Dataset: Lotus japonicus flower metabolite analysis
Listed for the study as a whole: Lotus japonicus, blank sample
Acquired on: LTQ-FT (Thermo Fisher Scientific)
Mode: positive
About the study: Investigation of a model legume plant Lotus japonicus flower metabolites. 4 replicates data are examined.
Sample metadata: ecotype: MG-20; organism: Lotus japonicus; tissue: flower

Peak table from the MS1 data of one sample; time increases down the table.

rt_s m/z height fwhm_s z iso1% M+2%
533 252.217 2.4e4 68 1 6 -
534 308.084 2.0e5 3 - - -
535 308.092 2.5e5 3 - - -
542 308.083 1.6e5 3 - - -
544 207.160 3.2e4 3 - - -
545 309.096 2.2e4 3 - - -
557 201.124 3.3e4 3 - - -
572 207.159 3.0e4 3 - - -
582 201.123 3.1e4 4 - - -
584 401.240 4.0e4 4 1 20 -
584 254.123 4.7e4 2 - - -
584 310.085 3.0e4 2 - - -
587 308.091 2.3e5 6 1 32 -
587 615.176 5.1e4 6 1 22 -
588 219.133 2.8e4 3 - - -
602 207.160 2.6e4 3 - - -
603 252.217 2.6e4 31 - - -
603 664.118 2.2e4 11 1 21 -
620 210.061 2.2e4 4 - - -
623 210.061 6.9e4 4 - - -
626 210.056 6.5e5 3 - - -
628 211.063 4.7e4 2 - - -
632 210.058 4.3e5 2 - - -
634 210.061 3.9e5 3 - - -
637 210.061 3.6e5 3 - - -
643 807.064 2.3e4 15 1 28 -
643 215.016 5.8e4 5 - - -
644 402.088 4.7e4 14 - - -
645 210.059 7.4e5 2 1 1 -
645 407.043 2.7e4 16 1 12 -
670 207.160 3.1e4 4 - - -
683 207.158 3.2e4 3 - - -
683 428.176 1.9e4 12 1 20 -
723 613.160 2.7e4 8 1 21 -
725 613.137 3.8e4 4 - - -
727 323.111 5.6e4 8 - - -
727 333.062 1.9e4 3 - - -
729 643.208 3.1e4 8 1 21 -
730 322.108 4.4e5 5 - - -
730 469.160 6.8e4 11 1 19 -
